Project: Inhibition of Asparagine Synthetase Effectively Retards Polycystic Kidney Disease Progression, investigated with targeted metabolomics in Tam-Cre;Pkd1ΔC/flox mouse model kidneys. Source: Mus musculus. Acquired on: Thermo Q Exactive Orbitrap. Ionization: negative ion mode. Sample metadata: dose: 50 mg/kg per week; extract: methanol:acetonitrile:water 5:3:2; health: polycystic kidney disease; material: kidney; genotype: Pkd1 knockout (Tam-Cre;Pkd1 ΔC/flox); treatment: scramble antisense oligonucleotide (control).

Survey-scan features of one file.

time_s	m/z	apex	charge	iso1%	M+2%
145	793.502	9.9e4	-	-	-
145	443.242	5.9e5	-	-	-
145	255.233	5.4e5	-	-	-
145	95.280	5.0e5	-	-	-
145	98.171	2.5e5	-	-	-
145	95.392	2.0e5	-	-	-
145	315.254	1.4e5	-	-	-
145	152.002	9.1e4	-	-	-
145	91.282	6.9e4	-	-	-
145	351.210	6.6e4	-	-	-
145	229.072	8.7e4	-	-	-
145	445.239	2.3e5	-	-	-
145	161.046	9.9e4	-	-	-
145	330.292	7.5e4	-	-	-
145	261.984	6.7e4	-	-	-
146	500.234	3.7e5	1	27	-
146	249.186	2.4e5	-	-	-
146	361.278	1.9e5	-	-	-
146	212.002	1.3e5	-	-	-
146	98.283	1.2e5	-	-	-
146	671.466	1.1e5	-	-	-
146	397.254	1.1e5	-	-	-
146	673.563	4.4e5	1	35	-
146	180.034	3.1e5	-	-	-
146	745.503	3.1e5	-	-	-
146	873.565	3.0e5	1	83	-
146	607.443	1.3e5	-	-	-
146	143.071	1.3e5	-	-	-
146	194.049	1.0e5	-	-	-
146	565.346	9.5e4	-	-	-
146	487.268	9.5e4	-	-	-
146	557.334	9.4e4	-	-	-
146	725.494	9.4e4	2	115	-
146	266.151	9.0e4	-	-	-
146	136.964	7.2e4	-	-	-
146	413.166	6.6e4	-	-	-
146	65.015	1.1e5	-	-	-
146	327.180	7.2e4	-	-	-
146	415.270	6.8e4	-	-	-
147	301.166	1.6e5	-	-	-
147	342.173	1.5e5	1	38	-
147	337.143	9.1e4	-	-	-
147	361.187	2.3e5	-	-	-
147	564.344	2.2e5	-	-	-
147	145.051	2.1e5	-	-	-
147	85.725	1.1e5	-	-	-
147	866.590	8.8e4	-	-	-
147	333.220	8.1e4	-	-	-
147	481.302	7.9e4	-	-	-
147	87.009	3.3e5	-	-	-
147	669.298	1.0e5	-	-	-
147	408.269	8.7e4	-	-	-
147	301.129	7.2e4	-	-	-
147	119.035	6.8e4	-	-	-
147	214.859	2.0e5	-	-	-
147	136.863	1.4e5	-	-	-
147	746.507	1.2e5	-	-	-
147	589.336	9.6e4	-	-	-
147	421.299	7.7e4	-	-	-
147	377.273	7.0e4	-	-	-
147	677.449	6.6e4	-	-	-
148	159.939	8.2e5	-	-	-
148	447.064	7.3e5	1	29	26
148	480.309	7.9e4	-	-	-
148	175.061	6.7e4	-	-	-
148	677.549	9.8e4	-	-	-
148	305.192	6.7e4	-	-	-
148	418.344	2.6e5	-	-	-
148	97.328	2.3e5	-	-	-
148	117.019	1.1e5	-	-	-
148	459.351	1.0e5	-	-	-
148	97.066	1.0e5	-	-	-
148	269.212	3.3e5	-	-	-
148	585.529	1.9e5	1	52	-
148	605.409	1.4e5	-	-	-
148	598.370	8.6e4	-	-	-
148	103.040	8.5e4	-	-	-
148	515.235	6.6e4	-	-	-
149	392.317	2.5e5	-	-	-
149	369.301	1.8e5	-	-	-
149	118.918	8.9e4	-	-	-
149	591.394	7.2e4	-	-	-
149	429.286	1.9e5	-	-	-
149	629.497	1.7e5	-	-	-
149	117.933	1.4e5	-	-	-
149	116.917	8.0e4	-	-	-
149	136.892	7.4e5	-	-	-
149	83.025	4.3e5	-	-	-
149	299.202	2.9e5	-	-	-
149	136.863	1.3e5	-	-	-
149	531.390	1.2e5	-	-	-
149	160.038	7.7e4	-	-	-
150	555.481	4.9e5	1	53	-
150	271.228	4.6e5	1	22	-
150	305.179	1.7e5	-	-	-
150	341.270	1.7e5	-	-	-
150	257.103	1.5e5	-	-	-
150	99.020	9.3e4	-	-	-
150	608.384	8.4e4	-	-	-
150	445.336	7.0e4	-	-	-
150	366.222	6.8e5	-	-	-
150	797.534	2.8e5	1	63	-
150	375.278	1.6e5	-	-	-
150	143.035	7.4e4	-	-	-
150	874.569	7.1e4	-	-	-
150	601.524	7.0e4	-	-	-
150	390.295	6.9e4	-	-	-
150	467.232	7.9e4	-	-	-
150	99.926	4.5e5	-	-	-
150	389.331	2.2e5	-	-	-
150	581.365	1.0e5	-	-	-
150	819.550	8.4e4	-	-	-
150	846.616	7.1e4	-	-	-
151	377.299	5.2e5	-	-	-
151	528.273	4.1e5	-	-	-
151	535.403	2.4e5	-	-	-
151	97.328	2.3e5	-	-	-
151	807.502	1.5e5	-	-	-
151	476.278	1.5e5	-	-	-
151	327.254	1.2e5	-	-	-
151	551.362	1.1e5	-	-	-
151	127.040	1.0e5	-	-	-
151	285.083	1.0e5	-	-	-
151	393.312	9.0e4	-	-	-
151	93.824	8.2e4	-	-	-
151	309.174	6.9e4	-	-	-
151	221.082	8.0e4	-	-	-
151	171.066	7.8e4	-	-	-
151	724.485	7.8e4	-	-	-
151	301.217	4.1e5	-	-	-
151	466.310	1.0e5	-	-	-
151	261.985	9.2e4	-	-	-
151	663.324	8.2e4	-	-	-
151	160.937	2.2e5	-	-	-
151	375.306	1.2e5	-	-	-
151	521.387	1.1e5	-	-	-
151	469.293	1.0e5	-	-	-
151	313.078	9.9e4	-	-	-
151	743.487	9.1e4	-	-	-
151	529.277	8.8e4	-	-	-
152	437.291	2.4e5	-	-	-
152	240.059	1.7e5	-	-	-
152	98.025	1.1e5	-	-	-
152	114.020	8.8e4	-	-	-
152	239.060	6.8e5	-	-	-
152	251.202	4.0e5	-	-	-
152	106.041	3.5e5	-	-	-
152	223.028	2.5e5	-	-	-
152	375.309	1.6e5	-	-	-
152	764.515	1.2e5	-	-	-
152	581.497	1.2e5	-	-	-
152	819.595	1.1e5	-	-	-
152	808.510	9.7e4	-	-	-
152	419.320	8.9e4	-	-	-
152	653.459	7.2e4	-	-	-
152	526.294	7.0e4	-	-	-
152	823.550	5.3e5	1	56	-
152	903.525	1.4e5	-	-	-
152	397.332	9.0e4	-	-	-
152	367.272	7.9e4	-	-	-
152	547.422	7.9e4	-	-	-
152	344.175	7.3e4	-	-	-
153	793.502	1.7e5	-	-	-
153	611.329	1.0e5	-	-	-
153	513.356	1.0e5	-	-	-
153	389.283	9.7e4	-	-	-
153	383.317	8.9e4	-	-	-
153	527.253	8.5e4	-	-	-
153	285.244	7.6e4	-	-	-
153	287.994	7.4e4	-	-	-
153	543.481	7.1e5	1	37	-
153	297.244	5.8e5	-	-	-
153	375.277	1.5e5	-	-	-
153	627.539	1.5e5	1	53	-
153	687.578	1.2e5	1	66	-
153	405.286	1.0e5	-	-	-
153	612.386	8.9e4	-	-	-
153	108.423	6.6e4	-	-	-
153	187.098	1.8e5	-	-	-
153	256.236	1.3e5	-	-	-
153	199.061	9.7e4	-	-	-
153	825.555	8.0e4	-	-	-
153	893.554	7.9e4	-	-	-
154	339.290	3.6e5	-	-	-
154	97.328	2.3e5	-	-	-
154	441.263	2.3e5	-	-	-
154	129.019	1.8e5	-	-	-
154	600.204	1.4e5	-	-	-
154	443.301	1.1e5	-	-	-
154	794.507	1.1e5	-	-	-
154	867.540	1.1e5	1	76	-
154	539.326	1.0e5	-	-	-
154	273.134	1.0e5	-	-	-
154	243.087	9.8e4	-	-	-
154	168.989	9.2e4	-	-	-
154	390.294	8.5e4	-	-	-
154	309.174	7.2e4	-	-	-
154	169.051	6.7e4	-	-	-
154	819.551	6.6e4	-	-	-
154	92.614	6.6e4	-	-	-
154	366.217	1.2e5	-	-	-
154	455.268	1.1e5	-	-	-
154	369.259	9.8e4	-	-	-
154	437.291	3.4e5	-	-	-
154	136.863	1.9e5	-	-	-
154	423.275	1.6e5	-	-	-
154	413.246	1.3e5	-	-	-
154	122.976	9.6e4	-	-	-
154	385.100	2.6e5	-	-	-
154	325.079	2.1e5	-	-	-
154	93.021	1.7e5	-	-	-
154	375.278	1.6e5	-	-	-
154	266.151	8.4e4	-	-	-
154	873.541	8.4e4	-	-	-
154	185.118	8.1e4	-	-	-
154	378.301	7.9e4	-	-	-
154	199.170	7.6e4	-	-	-
154	471.264	6.7e4	-	-	-
155	607.513	2.9e5	1	51	-
155	698.286	8.2e4	-	-	-
155	227.015	8.1e4	-	-	-
155	589.336	8.1e4	-	-	-
155	116.913	6.9e4	-	-	-
155	871.534	4.4e5	1	66	-
155	695.312	3.4e5	1	48	-
155	681.296	2.2e5	-	-	-
155	753.227	1.9e5	-	-	-
155	173.082	1.2e5	-	-	-
155	171.103	4.9e5	-	-	-
155	801.625	1.7e5	1	76	-
155	311.296	1.7e5	-	-	-
155	287.994	7.8e4	-	-	-
155	671.268	7.5e4	-	-	-
155	641.591	6.8e4	-	-	-
155	271.119	6.8e4	-	-	-
156	363.210	2.9e5	-	-	-
156	157.123	1.8e5	-	-	-
156	408.269	1.1e5	-	-	-
156	217.072	9.9e4	-	-	-
156	836.544	6.9e4	-	-	-
156	128.035	9.9e4	-	-	-
156	443.302	9.2e4	-	-	-
156	736.492	8.3e4	-	-	-
156	569.497	2.9e5	1	57	-
156	775.549	2.6e5	-	-	-
156	789.527	9.2e4	-	-	-
156	84.009	7.8e4	-	-	-
156	805.579	7.4e4	-	-	-
156	355.286	7.4e4	-	-	-
157	389.326	5.5e5	1	17	-
157	473.385	4.6e5	-	-	-
157	329.288	3.6e5	-	-	-
157	123.902	1.3e5	-	-	-
157	876.503	1.2e5	-	-	-
157	426.187	1.2e5	-	-	-
157	199.061	9.8e4	-	-	-
157	521.397	8.8e4	-	-	-
157	671.465	7.2e4	-	-	-
157	101.934	6.6e4	-	-	-
157	487.419	6.5e4	-	-	-
157	157.087	1.6e5	-	-	-
157	101.024	1.4e5	-	-	-
157	80.917	5.7e5	-	-	-
157	299.259	1.8e5	-	-	-
157	131.035	9.0e4	-	-	-
157	713.494	8.7e4	-	-	-
157	66.010	7.5e4	-	-	-
158	341.270	7.3e5	1	24	-
158	429.214	5.2e5	-	-	-
158	99.926	4.8e5	-	-	-
158	495.318	8.6e4	-	-	-
158	185.046	7.9e4	-	-	-
158	115.921	6.7e4	-	-	-
158	136.863	1.9e5	-	-	-
158	413.291	1.6e5	-	-	-
158	671.565	7.4e4	-	-	-
158	93.824	7.2e4	-	-	-
158	241.217	1.8e5	-	-	-
158	399.275	6.7e4	-	-	-
158	112.988	1.4e5	-	-	-
159	136.863	2.0e5	-	-	-
159	299.099	1.9e5	-	-	-
159	196.028	1.1e5	-	-	-
159	175.061	7.6e4	-	-	-
159	805.579	7.2e4	-	-	-
159	159.066	2.1e5	-	-	-
159	902.522	1.9e5	-	-	-
159	613.560	1.6e5	1	44	-
159	375.309	1.6e5	-	-	-
159	265.217	1.2e5	-	-	-
159	101.062	1.1e5	-	-	-
159	242.176	9.2e4	-	-	-
159	521.387	9.1e4	-	-	-
159	819.550	8.4e4	-	-	-
159	75.009	7.8e4	-	-	-
159	838.560	7.6e4	-	-	-
159	389.347	7.5e4	-	-	-
159	389.322	5.0e5	-	-	-
159	593.373	4.5e5	-	-	-
159	874.490	2.9e5	-	-	-
159	94.981	2.6e5	-	-	-
159	97.328	2.5e5	-	-	-
159	794.533	2.4e5	1	46	-
159	782.498	2.3e5	1	46	-
159	297.244	2.2e5	-	-	-
159	585.364	1.4e5	-	-	-
159	389.336	1.4e5	-	-	-
159	369.268	1.1e5	-	-	-
159	461.312	9.5e4	-	-	-
159	843.594	9.3e4	-	-	-
159	927.525	9.3e4	-	-	-
159	241.108	8.9e4	-	-	-
159	343.995	8.9e4	-	-	-
159	795.518	8.9e4	-	-	-
159	93.824	8.5e4	-	-	-
159	313.238	8.5e4	-	-	-
159	285.244	8.2e4	-	-	-
159	85.030	7.6e4	-	-	-
159	451.325	7.1e4	-	-	-
159	512.290	6.7e4	-	-	-
160	97.066	1.1e5	-	-	-
160	213.077	9.3e4	-	-	-
160	808.513	7.6e4	-	-	-
160	870.617	7.4e4	-	-	-
160	287.994	7.0e4	-	-	-
160	78.919	5.9e5	-	-	-
160	201.113	7.6e4	-	-	-
160	217.072	1.0e5	-	-	-
160	315.145	7.3e4	-	-	-
160	760.513	7.1e4	-	-	-
161	843.539	6.1e5	1	57	22
161	397.332	2.4e5	-	-	-
161	97.328	2.0e5	-	-	-
161	926.522	1.2e5	-	-	-
161	712.490	9.0e4	-	-	-
161	806.497	8.8e4	-	-	-
161	390.329	8.6e4	-	-	-
161	229.072	8.3e4	-	-	-
161	793.535	7.4e4	-	-	-
161	486.273	7.2e4	-	-	-
161	118.933	7.8e5	-	-	-
161	136.892	5.4e5	-	-	-
161	443.301	1.5e5	-	-	-
161	165.041	1.1e5	-	-	-
161	103.040	1.0e5	-	-	-
161	126.936	9.7e4	-	-	-
161	171.066	8.9e4	-	-	-
161	711.506	8.2e4	-	-	-
161	313.078	8.0e4	-	-	-
161	158.942	7.5e4	-	-	-
161	701.594	4.3e5	1	53	12
161	777.625	3.1e5	1	45	-
161	70.392	1.1e5	-	-	-
161	750.542	6.9e4	-	-	-
161	635.474	6.7e4	-	-	-
161	339.209	3.8e5	-	-	-
161	392.284	2.2e5	-	-	-
161	116.934	2.2e5	-	-	-
161	323.190	2.0e5	-	-	-
161	136.863	1.6e5	-	-	-
161	399.221	1.3e5	-	-	-
161	136.965	8.0e4	-	-	-
162	341.207	1.4e5	-	-	-
162	273.207	1.1e5	-	-	-
162	808.513	9.8e4	-	-	-
162	866.591	8.6e4	-	-	-
162	221.082	6.6e4	-	-	-
162	98.395	6.9e5	-	-	-
162	299.259	2.4e5	-	-	-
162	375.278	1.6e5	-	-	-
162	536.406	1.1e5	-	-	-
162	229.108	1.0e5	-	-	-
162	653.459	8.0e4	-	-	-
162	612.385	7.7e4	-	-	-
162	169.051	7.2e4	-	-	-
162	189.040	7.0e4	-	-	-
162	97.328	1.8e5	-	-	-
162	819.595	1.1e5	-	-	-
163	429.108	6.7e5	1	19	19
163	117.932	1.8e5	-	-	-
163	130.944	1.8e5	-	-	-
163	100.926	7.9e4	-	-	-
163	526.294	7.2e4	-	-	-
163	134.897	7.1e4	-	-	-
163	378.301	7.0e4	-	-	-
163	115.921	6.7e4	-	-	-
163	98.506	6.7e5	-	-	-
163	83.025	6.2e5	-	-	-
163	329.249	4.5e5	1	30	-
163	465.084	2.2e5	-	-	-
163	259.082	9.5e4	-	-	-
163	249.078	9.2e4	-	-	-
163	789.527	9.0e4	-	-	-
163	547.422	8.0e4	-	-	-
163	467.081	7.6e4	-	-	-
163	512.290	7.2e4	-	-	-
163	116.964	7.1e4	-	-	-
163	160.038	6.9e4	-	-	-
163	99.926	5.0e5	-	-	-
163	248.582	1.7e5	-	-	-
